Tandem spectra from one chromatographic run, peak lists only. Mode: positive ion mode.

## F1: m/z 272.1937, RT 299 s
BIG PEAKS (40-100%):
270.1879 / 188.0733 / 185.0817 / 184.0759 / 175.0613 / 172.0726 / 159.0668 / 146.0628
MID-SIZE PEAKS (10-40%):
173.0785 / 158.0569

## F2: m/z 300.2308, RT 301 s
BIG PEAKS (40-100%):
300.2324 / 298.2159
MID-SIZE PEAKS (10-40%):
184.0755 / 172.0755 / 159.0681
SMALL PEAKS (0-10%):
198.0905 / 186.0882 / 185.0827 / 173.0791 / 160.0700

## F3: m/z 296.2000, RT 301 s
BIG PEAKS (40-100%):
185.0809 / 184.0761 / 172.0755 / 159.0687
MID-SIZE PEAKS (10-40%):
296.2019 / 210.0917 / 198.0905 / 186.0904
SMALL PEAKS (0-10%):
196.0740 / 168.0805

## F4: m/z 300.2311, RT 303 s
BIG PEAKS (40-100%):
300.2321 / 298.2167
MID-SIZE PEAKS (10-40%):
185.0824 / 184.0746 / 172.0755 / 159.0663
SMALL PEAKS (0-10%):
198.0921 / 186.0897 / 173.0806 / 160.0697

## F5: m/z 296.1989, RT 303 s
BIG PEAKS (40-100%):
185.0813 / 184.0748 / 159.0672
MID-SIZE PEAKS (10-40%):
296.1992 / 210.0900 / 198.0919 / 186.0899 / 172.0744 / 168.0786
SMALL PEAKS (0-10%):
199.1011

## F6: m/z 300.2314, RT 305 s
BIG PEAKS (40-100%):
300.2326 / 298.2155
MID-SIZE PEAKS (10-40%):
185.0814 / 184.0747 / 172.0744 / 159.0671
SMALL PEAKS (0-10%):
186.0886 / 173.0801 / 168.0804 / 160.0706

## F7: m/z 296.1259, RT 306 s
BIG PEAKS (40-100%):
185.0830 / 184.0739 / 159.0672
MID-SIZE PEAKS (10-40%):
186.0870 / 172.0759 / 168.0790
SMALL PEAKS (0-10%):
226.1179 / 211.1070 / 198.0869 / 160.0822

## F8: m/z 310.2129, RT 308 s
BIG PEAKS (40-100%):
159.0669
MID-SIZE PEAKS (10-40%):
198.0928 / 188.0740 / 186.0885 / 172.0745
SMALL PEAKS (0-10%):
199.0863 / 196.0760 / 184.0776 / 175.0661 / 173.0792

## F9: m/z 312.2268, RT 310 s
BIG PEAKS (40-100%):
312.2273 / 198.0901 / 184.0717 / 175.0611 / 174.0548 / 172.0746 / 159.0669
MID-SIZE PEAKS (10-40%):
310.2140 / 188.0694 / 186.0598

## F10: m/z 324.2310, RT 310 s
BIG PEAKS (40-100%):
324.2300 / 172.0732
MID-SIZE PEAKS (10-40%):
198.0906 / 185.0815 / 184.0773 / 160.0741 / 159.0675
SMALL PEAKS (0-10%):
199.0999 / 190.0351 / 183.0633

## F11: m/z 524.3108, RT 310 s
BIG PEAKS (40-100%):
381.2619 / 357.1857 / 211.1330
MID-SIZE PEAKS (10-40%):
415.2289 / 329.1581 / 287.1552 / 169.0437
SMALL PEAKS (0-10%):
263.1137 / 221.0293 / 187.0520

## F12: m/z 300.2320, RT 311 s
BIG PEAKS (40-100%):
300.2340 / 298.2186
MID-SIZE PEAKS (10-40%):
185.0822 / 184.0768 / 172.0757 / 159.0677
SMALL PEAKS (0-10%):
186.0895 / 173.0802 / 168.0807 / 160.0731

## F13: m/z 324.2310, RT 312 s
BIG PEAKS (40-100%):
324.2308 / 172.0747
MID-SIZE PEAKS (10-40%):
198.0883 / 186.0923 / 184.0732 / 159.0691
SMALL PEAKS (0-10%):
225.1102 / 224.1108 / 173.0813 / 160.0761

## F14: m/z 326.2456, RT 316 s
BIG PEAKS (40-100%):
326.2489
MID-SIZE PEAKS (10-40%):
324.2317 / 198.0916 / 184.0744 / 173.0807 / 172.0760 / 159.0681
SMALL PEAKS (0-10%):
200.1048 / 186.0933 / 185.0857

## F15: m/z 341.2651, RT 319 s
BIG PEAKS (40-100%):
214.0894 / 198.0897 / 172.0770 / 159.0699
MID-SIZE PEAKS (10-40%):
252.1312 / 186.0614 / 175.0632 / 162.0556 / 160.0744 / 158.0557

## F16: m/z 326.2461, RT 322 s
BIG PEAKS (40-100%):
326.2478 / 324.2339 / 172.0750
MID-SIZE PEAKS (10-40%):
198.0907 / 184.0755 / 159.0676
SMALL PEAKS (0-10%):
199.0957 / 186.0948 / 173.0803 / 160.0725

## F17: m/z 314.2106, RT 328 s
BIG PEAKS (40-100%):
312.2154 / 188.0690 / 186.0545 / 175.0602 / 159.0677 / 146.0600
MID-SIZE PEAKS (10-40%):
196.0763 / 189.0770 / 184.0801 / 147.0714

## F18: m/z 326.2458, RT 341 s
BIG PEAKS (40-100%):
326.2469
MID-SIZE PEAKS (10-40%):
184.0742 / 172.0706 / 159.0703
SMALL PEAKS (0-10%):
207.0247 / 186.0801 / 180.0486 / 165.0071 / 161.0114 / 83.0569

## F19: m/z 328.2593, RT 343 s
BIG PEAKS (40-100%):
328.2605
MID-SIZE PEAKS (10-40%):
326.2448 / 200.1042 / 186.0854 / 185.0812 / 184.0736 / 159.0699
SMALL PEAKS (0-10%):
255.1252 / 208.8907 / 146.0185

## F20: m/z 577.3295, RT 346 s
BIG PEAKS (40-100%):
407.1968 / 379.1643
MID-SIZE PEAKS (10-40%):
550.0125 / 437.2293 / 408.1941 / 323.0685 / 278.1321 / 260.1279 / 243.1434
SMALL PEAKS (0-10%):
381.1732

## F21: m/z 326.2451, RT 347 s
BIG PEAKS (40-100%):
326.2457
MID-SIZE PEAKS (10-40%):
190.0322 / 185.0848 / 184.0784 / 173.0932 / 172.0705 / 159.0673
SMALL PEAKS (0-10%):
186.0855 / 168.0836 / 146.0260

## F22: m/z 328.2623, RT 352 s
BIG PEAKS (40-100%):
328.2622
MID-SIZE PEAKS (10-40%):
326.2471 / 172.0764 / 159.0670
SMALL PEAKS (0-10%):
273.1586 / 186.0855 / 184.0737 / 160.0827 / 146.0648 / 121.0893

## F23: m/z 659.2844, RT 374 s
BIG PEAKS (40-100%):
659.2853
SMALL PEAKS (0-10%):
517.3629 / 442.7781 / 407.1887 / 391.1624 / 169.1015

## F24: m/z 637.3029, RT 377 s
BIG PEAKS (40-100%):
581.2436 / 525.1747 / 337.0248
MID-SIZE PEAKS (10-40%):
582.2482 / 393.0791 / 231.0720 / 189.1586 / 147.1220
SMALL PEAKS (0-10%):
226.9531 / 83.0453

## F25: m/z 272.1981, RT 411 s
BIG PEAKS (40-100%):
272.1993 / 159.0652
MID-SIZE PEAKS (10-40%):
270.1783 / 188.0639 / 186.0588 / 185.0795 / 184.0721 / 175.0626 / 173.0827 / 168.0831

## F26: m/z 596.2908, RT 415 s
BIG PEAKS (40-100%):
596.2958
MID-SIZE PEAKS (10-40%):
469.3749 / 457.2875 / 394.3422 / 314.2155 / 312.1978 / 286.1951 / 219.1759 / 215.1557 / 213.1409

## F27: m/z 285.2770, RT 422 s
BIG PEAKS (40-100%):
186.0541 / 175.0615
MID-SIZE PEAKS (10-40%):
200.0621 / 188.0686 / 187.0556 / 176.0650 / 174.0573 / 159.0654 / 146.0583
SMALL PEAKS (0-10%):
201.0824

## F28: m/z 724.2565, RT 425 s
BIG PEAKS (40-100%):
685.2311 / 683.2358
MID-SIZE PEAKS (10-40%):
684.2379 / 667.1963
SMALL PEAKS (0-10%):
686.2345 / 669.2059 / 627.1629 / 415.1093 / 359.0526 / 333.0356

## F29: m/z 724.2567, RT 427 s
BIG PEAKS (40-100%):
683.2349
MID-SIZE PEAKS (10-40%):
685.2328 / 684.2358
SMALL PEAKS (0-10%):
686.2333 / 669.2108 / 667.2061 / 417.1175 / 415.1034 / 399.0779 / 359.0510

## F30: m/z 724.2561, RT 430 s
BIG PEAKS (40-100%):
685.2296 / 683.2267
MID-SIZE PEAKS (10-40%):
686.4370 / 686.2238 / 685.4279 / 684.2290 / 413.2544 / 359.0506 / 288.1877 / 260.1664

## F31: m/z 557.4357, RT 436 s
BIG PEAKS (40-100%):
557.4354
MID-SIZE PEAKS (10-40%):
554.3721
SMALL PEAKS (0-10%):
427.3172 / 307.2061 / 287.1849 / 274.9631 / 272.2009 / 245.1357

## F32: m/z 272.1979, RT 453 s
BIG PEAKS (40-100%):
272.1988
MID-SIZE PEAKS (10-40%):
270.1818 / 186.0954 / 185.0831 / 184.0758 / 175.0655 / 172.0759 / 160.0774 / 159.0683
SMALL PEAKS (0-10%):
260.1586

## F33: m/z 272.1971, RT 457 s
BIG PEAKS (40-100%):
272.1984
MID-SIZE PEAKS (10-40%):
270.1837 / 184.0776 / 175.0569 / 172.0759 / 159.0633
SMALL PEAKS (0-10%):
232.0993 / 188.0724 / 173.0756 / 160.0729

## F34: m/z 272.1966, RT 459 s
BIG PEAKS (40-100%):
270.1851 / 184.0724 / 172.0740 / 159.0682
MID-SIZE PEAKS (10-40%):
203.0916 / 200.0780 / 185.0903 / 175.0687 / 168.0862 / 160.0671

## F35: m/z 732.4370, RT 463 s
BIG PEAKS (40-100%):
526.2760
MID-SIZE PEAKS (10-40%):
676.3876 / 527.2789 / 508.2639 / 470.2186 / 426.1875 / 338.1104 / 258.1481 / 241.1415 / 184.0760

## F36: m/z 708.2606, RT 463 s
BIG PEAKS (40-100%):
667.2405
MID-SIZE PEAKS (10-40%):
670.2404 / 669.2385 / 668.2446 / 651.2069
SMALL PEAKS (0-10%):
653.2053 / 433.1194 / 333.0511 / 317.0372 / 299.0287

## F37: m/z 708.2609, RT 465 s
BIG PEAKS (40-100%):
667.2369
MID-SIZE PEAKS (10-40%):
670.2350 / 669.2350 / 668.2437 / 651.2033 / 433.1188
SMALL PEAKS (0-10%):
685.2468 / 383.0795 / 333.0434 / 317.0328

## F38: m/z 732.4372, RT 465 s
BIG PEAKS (40-100%):
732.4420 / 526.2708
MID-SIZE PEAKS (10-40%):
676.3770 / 527.2754 / 470.2155 / 370.1290 / 258.1489 / 241.1454
SMALL PEAKS (0-10%):
452.1872 / 426.1800

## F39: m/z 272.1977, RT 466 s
BIG PEAKS (40-100%):
270.1864 / 184.0733 / 172.0771 / 159.0674
MID-SIZE PEAKS (10-40%):
228.0978 / 189.0802 / 186.0565 / 185.0832 / 175.0634 / 168.0922

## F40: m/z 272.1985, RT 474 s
BIG PEAKS (40-100%):
272.1986 / 270.1898
MID-SIZE PEAKS (10-40%):
185.0769 / 184.0724 / 175.0621 / 159.0671 / 158.0574
SMALL PEAKS (0-10%):
198.0904 / 176.0604 / 172.0716

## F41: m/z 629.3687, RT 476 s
BIG PEAKS (40-100%):
629.3684
MID-SIZE PEAKS (10-40%):
627.4865 / 595.6024
SMALL PEAKS (0-10%):
215.0527

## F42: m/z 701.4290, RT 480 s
BIG PEAKS (40-100%):
701.4233
SMALL PEAKS (0-10%):
699.4204 / 698.5278 / 658.9223 / 564.3922 / 276.1457 / 244.1464 / 226.9557 / 170.0381 / 90.9737

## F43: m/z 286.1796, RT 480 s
BIG PEAKS (40-100%):
286.1756 / 186.0548 / 175.0646
MID-SIZE PEAKS (10-40%):
202.0817 / 201.0809 / 198.0901 / 188.0721 / 160.0652 / 159.0663 / 146.0618

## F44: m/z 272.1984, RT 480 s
BIG PEAKS (40-100%):
272.1985
MID-SIZE PEAKS (10-40%):
270.1806 / 184.0745 / 173.0814 / 159.0642
SMALL PEAKS (0-10%):
185.1233 / 172.0754 / 160.0733 / 158.0555 / 132.0940

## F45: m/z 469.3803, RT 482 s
BIG PEAKS (40-100%):
368.3526 / 311.2918
MID-SIZE PEAKS (10-40%):
412.3613 / 369.3471 / 328.3240 / 312.2924
SMALL PEAKS (0-10%):
467.4160 / 348.3137 / 328.2106 / 102.0920

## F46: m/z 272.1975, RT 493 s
BIG PEAKS (40-100%):
272.1978 / 159.0680
MID-SIZE PEAKS (10-40%):
270.1813 / 185.0811 / 184.0750 / 172.0704
SMALL PEAKS (0-10%):
199.0947 / 186.0614 / 175.0640 / 160.0738

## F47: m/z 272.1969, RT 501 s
BIG PEAKS (40-100%):
272.1991
MID-SIZE PEAKS (10-40%):
270.1864 / 185.0791 / 184.0733 / 175.0602 / 172.0746 / 159.0652
SMALL PEAKS (0-10%):
199.1044 / 186.0851 / 167.0684

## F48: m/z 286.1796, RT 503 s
BIG PEAKS (40-100%):
286.1763 / 186.0497
MID-SIZE PEAKS (10-40%):
200.0744 / 188.0620 / 175.0591 / 146.0614
SMALL PEAKS (0-10%):
202.0910 / 187.0553 / 184.0739 / 176.0665

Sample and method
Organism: Pseudomonas aeruginosa
Acquired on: microTOF LC
Extract: ethyl acetate/methanol
Strain: PA14
Genotype: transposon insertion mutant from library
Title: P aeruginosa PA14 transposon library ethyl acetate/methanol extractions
